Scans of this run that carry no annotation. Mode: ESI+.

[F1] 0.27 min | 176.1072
68.056 3
70.071 100
71.074 5
86.066 4
96.048 3
98.064 4
113.076 62
114.060 9
116.077 8
128.110 2
130.101 6
159.082 14

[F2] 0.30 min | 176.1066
70.071 100
71.072 7
84.086 9
86.064 8
87.049 5
98.067 15
100.031 5
101.012 7
113.075 46
114.061 7
114.080 4
116.075 8
119.024 8
130.099 7
131.024 12
133.038 5
137.034 4
143.025 7
155.019 5
159.080 13
161.031 4
171.031 5

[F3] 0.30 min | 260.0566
84.085 16
101.014 30
119.023 29
120.025 11
125.003 9
129.008 88
131.022 23
137.030 8
142.043 9
143.024 42
147.018 100
149.015 13
155.025 16
159.020 22
160.049 12
161.034 33
165.029 8
173.033 28
177.029 20
190.993 22
219.039 19
229.044 8

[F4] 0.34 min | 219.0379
101.013 68
102.015 7
103.011 7
111.009 9
113.012 13
119.023 95
120.026 10
121.022 11
129.008 78
130.008 8
131.023 26
137.034 26
143.024 28
147.018 100
149.017 13
149.033 16
155.024 8
161.033 25
162.998 15
164.997 7
173.035 13
189.039 11

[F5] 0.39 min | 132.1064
69.076 15
70.072 3
84.086 13
85.089 4
86.081 3
86.102 100
87.104 7

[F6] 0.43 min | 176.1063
70.071 100
84.087 11
113.075 56
116.076 11
119.022 8
128.109 5
130.098 8
131.024 7
159.080 9
170.043 6

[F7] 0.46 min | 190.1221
67.061 3
72.087 3
84.087 17
85.071 14
86.099 4
86.999 3
100.081 4
120.985 3
128.074 4
130.091 3
144.117 100
145.122 4
182.001 4
190.124 13

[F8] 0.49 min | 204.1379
71.056 13
71.065 16
102.976 7
105.007 10
120.987 9
126.058 11
135.037 7
137.049 7
138.059 18
138.995 8
144.068 9
158.134 100
159.139 7
164.975 11
172.999 9
174.991 12
177.031 16
182.984 26
195.040 28
196.047 8
200.993 10
204.137 34

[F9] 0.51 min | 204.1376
70.072 9
71.057 9
96.050 8
98.981 5
99.049 14
110.981 5
120.983 5
126.057 5
134.085 10
138.059 13
138.995 16
144.071 6
156.978 5
157.005 15
158.133 100
173.000 5
174.988 9
177.028 6
182.986 19
195.041 13
200.994 6
204.139 35

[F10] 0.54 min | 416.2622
86.102 19
110.077 5
132.106 21
137.053 5
152.062 10
159.001 7
172.085 7
190.099 8
239.163 5
247.047 4
264.042 4
275.184 18
276.188 4
285.167 24
286.165 9
287.151 5
303.180 100
304.180 22
305.177 11
319.155 5
321.190 24
322.193 7

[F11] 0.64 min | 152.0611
68.988 6
70.986 6
82.020 8
86.998 17
88.996 6
93.013 6
96.994 10
100.030 7
104.056 7
105.008 22
107.040 8
108.050 7
109.056 5
110.040 79
128.022 19
128.050 12
133.056 6
134.049 7
135.035 100
136.023 6
136.039 8
152.062 38

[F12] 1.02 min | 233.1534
74.066 100
82.072 10
84.087 16
85.086 9
86.103 89
95.064 10
116.076 10
120.084 10
132.105 20
141.145 11
146.065 11
158.017 9
167.005 10
168.929 16
174.988 12
187.145 15
194.953 9
198.934 26
216.942 33

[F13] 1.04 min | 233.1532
74.065 77
84.087 23
84.966 11
86.102 100
98.981 12
130.071 10
132.105 31
137.027 14
143.084 9
147.004 9
169.140 10
174.989 10
187.149 22
188.062 9
198.935 35
212.924 12
216.946 41
226.007 8

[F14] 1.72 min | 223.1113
84.085 5
84.966 4
93.077 4
107.065 13
108.074 23
120.086 100
121.088 5
156.980 5
158.017 4
158.976 6
166.092 8
174.989 13
179.003 4
181.993 5
184.974 11
185.084 20
186.094 20
221.065 4

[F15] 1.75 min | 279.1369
70.071 9
91.059 16
100.080 18
116.075 24
118.070 3
118.090 11
119.054 18
120.086 3
123.084 3
136.080 100
137.084 4
235.955 3
236.955 3

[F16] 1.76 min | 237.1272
91.057 4
107.053 6
120.085 39
132.086 8
156.981 4
166.089 5
166.969 3
168.927 5
168.979 4
169.938 9
174.989 5
183.915 5
184.971 4
185.931 4
186.938 4
198.935 9
201.927 10
203.943 12
205.950 4
213.927 4
216.943 19
234.955 100

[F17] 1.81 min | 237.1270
84.087 5
86.103 6
98.980 6
107.056 5
120.085 39
130.094 5
132.083 5
167.920 8
168.932 7
169.938 8
174.990 5
175.063 5
183.914 6
192.091 5
198.935 21
201.930 8
203.944 11
204.950 5
216.943 25
217.944 5
218.944 6
234.955 100

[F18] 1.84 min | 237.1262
84.084 6
98.980 4
120.086 33
132.085 4
156.978 4
161.926 5
166.090 7
168.927 7
168.974 5
169.939 5
174.990 9
183.916 6
184.974 5
185.931 5
186.936 4
198.936 20
201.926 6
203.945 5
204.947 5
216.946 15
218.945 5
234.955 100

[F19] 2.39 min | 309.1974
84.086 8
86.101 7
107.054 7
110.076 8
130.089 5
137.063 5
137.112 100
138.113 12
205.020 7
205.174 5
220.185 12
221.168 42
222.173 8
222.199 8
223.031 7
241.043 11
262.197 17
264.210 57
265.212 9
266.189 35
267.193 6
309.201 29

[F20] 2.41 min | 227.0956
70.071 37
72.087 10
81.076 4
86.102 38
95.053 3
116.076 100
120.085 4
121.070 10
122.973 4
123.050 11
134.101 6
136.081 3
138.969 8
149.064 33
150.065 5
156.977 15
161.111 22
163.079 16
166.965 4
174.988 26
184.974 19
201.046 3

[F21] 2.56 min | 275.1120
84.086 6
107.054 9
110.077 8
129.075 6
130.093 6
146.064 6
156.085 9
162.059 8
169.079 10
184.078 11
198.933 13
202.091 7
206.120 14
215.081 8
216.945 19
220.175 10
234.955 100
235.955 14
238.182 17
252.965 28
256.194 10
275.112 15

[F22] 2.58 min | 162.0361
79.061 4
89.044 38
91.059 3
92.056 2
105.050 3
106.070 4
107.054 8
115.049 3
116.054 100
117.037 2
117.060 17
119.024 5
128.026 6
129.051 3
133.057 12
134.065 42
143.040 3
144.050 71
145.056 12
146.065 8
148.013 4
148.045 8

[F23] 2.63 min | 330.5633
134.065 3
144.049 5
162.059 100
163.062 9
174.026 2
190.054 5
192.037 4
202.021 7
208.064 5
210.047 8
220.032 9
228.057 5
236.028 4
238.042 13
246.011 5
254.037 7
256.053 13
264.021 16
282.031 37
283.034 3
300.041 5

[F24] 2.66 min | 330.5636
134.064 3
144.049 5
162.059 100
163.062 9
174.027 2
190.054 5
192.037 4
202.021 7
208.064 4
210.047 8
218.016 2
220.031 10
228.057 5
236.027 3
238.041 13
246.011 6
254.036 7
256.052 13
264.021 16
282.031 37
283.035 4
300.042 5

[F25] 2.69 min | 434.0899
162.059 61
163.062 6
190.054 10
208.064 12
230.046 100
231.049 6
238.042 3
246.011 5
256.052 4
264.021 15
282.032 35
283.035 4
300.042 5

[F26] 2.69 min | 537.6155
162.059 100
163.062 10
190.054 29
191.057 4
208.064 49
209.067 7
236.044 4
246.012 7
256.052 3
264.021 18
265.025 2
282.032 49
283.034 7
300.041 7
328.037 4
329.161 2
411.078 2
453.063 65
454.066 17
455.066 3
471.074 20
472.076 6

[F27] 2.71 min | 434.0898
162.059 60
163.063 7
190.054 11
208.065 13
220.033 2
225.077 3
230.046 100
231.050 5
238.043 3
246.011 5
256.053 3
264.021 14
265.026 2
282.031 35
283.035 4
300.042 6

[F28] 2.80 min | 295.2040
84.086 11
102.097 16
107.054 76
110.076 11
120.086 15
130.091 7
130.127 7
136.082 20
149.065 9
161.111 27
162.058 16
191.039 10
206.121 100
207.123 14
208.061 10
226.049 11
234.039 10
252.047 20
278.179 55
279.179 8
282.030 9
295.204 7

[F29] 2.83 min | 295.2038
84.085 11
86.102 10
91.059 15
107.053 23
110.077 7
119.053 20
120.048 23
120.085 10
130.069 7
130.092 7
136.080 100
137.084 9
150.081 6
161.111 16
167.076 7
206.121 34
207.122 6
208.059 10
226.052 6
234.037 7
252.048 18
278.178 18

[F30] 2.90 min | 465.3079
70.071 15
86.102 19
100.081 51
110.076 19
120.087 15
129.107 18
130.091 75
136.080 30
147.117 19
156.080 14
162.058 13
169.137 25
171.154 46
197.131 27
201.163 38
204.137 18
208.077 14
209.107 20
237.101 16
305.189 20
349.213 17
465.311 100

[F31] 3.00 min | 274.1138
86.102 7
91.059 27
105.075 100
109.069 19
110.076 10
119.054 11
120.085 15
133.070 52
137.064 23
146.063 10
151.080 39
161.064 11
179.072 8
202.022 8
202.066 17
220.029 13
228.046 10
234.955 51
238.042 18
246.054 13
252.967 11
266.038 13

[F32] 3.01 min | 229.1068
91.061 11
110.076 10
115.059 13
118.069 7
128.053 19
129.059 7
130.070 14
142.071 12
143.077 9
144.085 7
146.065 74
158.101 19
170.064 9
183.096 100
184.011 18
184.097 13
186.028 7
192.039 7
202.021 26
220.031 56
222.048 7
229.108 31

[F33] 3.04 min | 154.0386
56.973 5
90.953 5
95.055 6
102.053 14
104.052 9
105.046 5
117.062 5
118.070 5
127.046 5
128.055 100
129.061 96
130.068 44
131.074 5
132.049 38
133.056 14
144.048 5
145.054 11
146.065 75
147.064 4

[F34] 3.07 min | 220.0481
91.059 6
103.061 6
107.054 12
110.076 6
118.071 5
120.085 7
128.054 35
129.058 4
130.069 14
132.048 12
144.048 7
146.064 100
156.062 10
160.022 4
162.058 16
174.024 15
184.011 15
186.026 6
192.038 4
202.021 32
204.038 6
208.027 4

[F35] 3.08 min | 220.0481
105.048 8
107.053 26
110.076 10
118.070 11
128.053 47
129.050 16
130.071 7
132.048 16
146.065 100
147.068 9
156.060 51
157.065 11
160.025 8
162.060 8
169.028 13
174.025 14
183.028 15
184.009 16
184.055 9
202.020 33
204.038 11
209.049 11

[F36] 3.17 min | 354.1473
110.076 17
120.085 24
130.069 67
134.065 23
136.079 42
150.059 100
152.075 98
159.094 22
159.117 18
163.090 49
166.088 18
181.100 15
195.070 17
207.080 21
225.090 39
249.106 48
263.121 16
275.122 28
279.113 16
280.123 20
281.130 43
293.130 17

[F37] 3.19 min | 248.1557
84.086 10
91.059 8
103.059 6
104.067 5
107.054 12
112.117 20
113.076 11
119.054 6
120.061 7
129.143 4
131.053 9
154.082 4
155.122 54
156.126 4
179.090 8
182.076 5
197.100 5
207.084 6
210.072 13
225.094 100
226.098 12
229.206 5

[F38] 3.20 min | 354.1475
85.034 15
86.101 18
110.075 18
120.085 43
130.069 75
134.065 25
136.081 19
150.059 90
152.075 100
159.095 18
159.115 15
163.091 47
175.089 15
225.090 38
249.105 30
267.115 27
275.120 25
279.092 30
280.123 17
281.134 27
292.148 18
293.136 16

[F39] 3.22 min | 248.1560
84.086 14
91.060 10
103.059 6
104.066 6
107.054 12
112.117 23
113.076 12
119.055 8
120.062 10
129.144 5
131.054 11
155.122 57
156.125 5
178.082 4
179.089 7
182.077 9
197.101 7
207.084 6
210.071 16
211.077 4
225.095 100
226.098 15

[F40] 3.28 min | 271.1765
84.086 16
107.054 100
108.057 12
112.117 42
113.074 10
120.085 6
121.070 10
129.142 6
135.049 19
148.056 7
149.063 6
150.072 54
151.077 10
155.123 59
156.125 6
163.079 21
165.096 23
191.074 46
201.114 7
206.121 10
223.032 7
229.203 7

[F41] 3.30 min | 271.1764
84.087 19
107.054 100
110.077 5
112.117 31
113.076 11
121.070 10
129.143 5
135.049 15
148.058 4
149.062 5
150.072 47
151.075 6
152.075 5
155.122 47
162.060 6
163.078 16
165.096 16
191.075 45
192.078 5
197.132 6
206.121 12
229.206 7

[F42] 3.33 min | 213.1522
67.059 4
79.059 13
81.076 4
83.054 8
84.966 6
91.060 12
93.075 33
95.054 5
105.049 5
105.075 6
107.052 3
107.091 21
109.067 3
131.091 3
133.105 14
135.121 100
136.126 5
149.137 4
151.116 6
153.132 3
159.125 3
177.131 5

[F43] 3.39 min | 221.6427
72.086 4
100.080 2
105.049 4
107.054 100
108.057 5
116.055 4
121.069 3
134.064 5
144.049 9
148.042 4
162.060 44
163.063 3
206.122 18

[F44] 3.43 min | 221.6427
79.060 4
91.061 4
96.084 4
103.061 3
105.049 6
107.054 100
108.056 6
116.054 8
121.068 3
124.080 8
134.064 10
144.048 8
147.121 4
148.044 5
162.059 65
163.063 5
165.031 5
176.985 8
192.037 6
203.988 4
206.121 24
210.047 8

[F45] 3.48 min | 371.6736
70.072 27
84.051 13
86.102 22
93.051 11
110.076 100
111.060 13
116.075 10
120.085 36
121.047 12
127.037 8
139.055 14
142.036 11
143.123 9
153.070 55
170.096 15
171.026 13
177.059 9
181.065 19
217.137 89
218.141 11
245.132 42
246.138 9

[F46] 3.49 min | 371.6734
70.071 29
84.050 8
84.087 9
86.102 36
110.076 100
111.061 11
116.075 11
120.086 45
121.047 11
125.023 9
136.081 9
139.056 11
142.036 12
153.071 51
170.096 9
171.027 14
177.058 8
181.065 17
201.127 9
217.137 80
218.138 9
245.132 32

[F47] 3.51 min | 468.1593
72.086 2
86.102 4
110.076 5
116.074 2
120.085 5
136.081 4
137.064 3
147.049 5
179.075 2
205.136 3
206.121 25
235.145 3
236.131 17
249.101 2
250.146 3
277.192 3
294.221 2
306.221 3
307.207 2
324.229 6
455.256 7
468.159 100

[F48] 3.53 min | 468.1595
86.102 13
107.054 6
110.076 9
116.075 5
120.087 9
136.080 7
137.065 12
147.048 6
159.096 7
177.058 12
205.137 5
206.121 61
215.144 5
236.133 27
250.149 7
277.193 5
294.220 7
307.206 8
324.230 8
455.257 24
465.197 5
468.160 100

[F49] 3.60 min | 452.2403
86.103 14
100.081 36
110.076 7
116.075 6
120.085 9
126.096 6
146.085 100
147.089 8
147.120 3
156.072 6
169.139 4
206.120 4
213.165 7
239.179 4
241.158 7
259.169 23
329.121 5
347.130 6
365.142 9
377.176 5
449.205 4
450.251 3

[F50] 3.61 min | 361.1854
86.101 2
110.077 2
119.091 2
120.086 4
130.091 2
133.107 2
136.080 5
147.122 2
159.123 2
162.060 2
289.165 100
290.168 14
291.172 2
361.186 79

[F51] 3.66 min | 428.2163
84.050 11
86.102 58
110.076 100
111.080 11
116.074 11
120.085 45
136.081 11
159.068 14
159.117 31
171.027 13
181.103 11
208.113 11
216.126 56
217.102 13
217.137 58
232.078 29
245.132 40
273.127 21
425.217 32
426.160 19
426.223 14
426.261 14

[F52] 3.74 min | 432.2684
72.088 12
84.087 9
86.102 61
120.085 13
129.107 18
130.091 15
136.080 100
147.117 34
159.095 24
187.111 28
199.183 11
215.106 21
228.066 16
249.163 19
251.106 22
260.202 15
273.130 10
279.101 48
328.189 11
378.168 27
429.244 13
430.247 9

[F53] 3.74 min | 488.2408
86.103 6
108.049 9
120.086 9
122.064 14
124.043 2
126.060 8
138.060 19
145.065 4
148.044 4
159.098 3
166.054 100
166.092 3
167.057 10
170.122 11
199.149 3
201.127 2
251.144 2
263.139 2
295.168 13
296.172 2
341.174 3
488.241 22

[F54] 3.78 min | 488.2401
84.086 6
86.102 12
108.050 7
110.077 5
116.076 7
120.085 24
122.064 15
126.059 8
130.090 6
136.080 6
138.059 23
145.066 7
159.097 6
166.054 100
167.056 10
170.122 11
206.120 9
233.133 6
243.094 9
295.166 13
320.200 6
488.241 22

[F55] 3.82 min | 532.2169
86.102 4
110.076 5
112.080 2
116.075 8
120.085 8
130.091 6
132.070 7
156.082 4
159.095 2
225.162 6
243.174 5
245.154 10
253.158 3
257.143 2
263.142 9
271.169 2
273.148 4
285.137 2
529.257 2
530.197 3
530.254 2
532.219 100

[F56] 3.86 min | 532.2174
86.101 5
110.075 5
116.075 7
120.084 7
130.090 5
132.070 6
136.082 2
156.081 5
159.094 2
199.186 2
206.123 3
225.163 3
243.175 4
245.152 7
257.145 4
263.141 8
273.146 4
285.136 2
305.093 3
529.248 2
530.197 2
532.218 100

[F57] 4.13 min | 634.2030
500.217 2
518.227 3
522.246 4
534.220 14
535.221 3
536.237 100
537.240 34
538.237 9
539.234 2
552.230 3
554.246 9
555.248 3

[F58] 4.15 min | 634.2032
500.214 2
518.225 3
522.248 3
534.220 10
535.223 4
536.237 100
537.239 35
538.237 8
552.232 2
554.247 8
555.250 2

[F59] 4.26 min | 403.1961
107.089 2
120.086 3
135.120 2
145.106 3
147.120 2
161.138 3
226.092 3
273.170 5
331.175 100
332.178 16
333.177 2
345.189 11
346.196 2
357.159 4
385.165 3
403.196 81

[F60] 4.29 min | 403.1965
107.092 4
109.072 4
130.070 4
133.106 5
137.103 5
145.104 3
147.121 4
149.102 3
149.133 3
157.106 3
213.169 3
226.086 3
273.142 4
273.173 10
279.127 4
331.122 3
331.176 100
332.178 15
333.178 5
345.193 10
400.271 3
403.196 81

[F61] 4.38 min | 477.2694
85.034 3
126.096 3
229.076 4
247.091 5
325.153 4
333.174 6
337.256 3
343.168 5
351.187 14
352.190 6
369.199 13
370.200 6
387.206 4
405.248 80
406.252 14
407.254 4
419.264 3
433.157 7
451.168 6
462.273 3
475.234 4
477.268 100

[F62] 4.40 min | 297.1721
83.091 11
96.085 14
107.053 17
110.065 51
124.080 68
125.086 26
126.094 22
136.079 31
159.120 11
164.074 37
165.075 11
180.105 14
211.126 46
225.141 29
227.141 21
269.133 23
270.142 16
271.148 19
283.150 20
284.159 13
285.161 100
286.168 11

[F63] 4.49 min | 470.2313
110.076 8
145.105 2
147.116 2
156.081 9
180.107 4
247.090 2
259.111 3
261.126 5
327.140 3
333.175 2
344.174 2
345.147 100
346.152 25
347.156 3
349.172 3
351.184 5
367.184 4
369.195 3
422.306 3
467.266 3
468.254 2
468.310 13

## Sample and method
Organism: Mus musculus
MS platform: impact
Study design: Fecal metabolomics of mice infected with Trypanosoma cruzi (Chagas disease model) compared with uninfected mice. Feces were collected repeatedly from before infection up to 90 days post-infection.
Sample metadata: material: feces; treatment: Trypanosoma cruzi infection (CL+Luc); method: LC-MS C18 positive ESI, maXis Impact; latitude and longitude as deposited: 32.84 N, 117.26 W; health: Chagas disease (infected); extract: 50% methanol; time: day 0 post-infection; infection phase: pre
MassIVE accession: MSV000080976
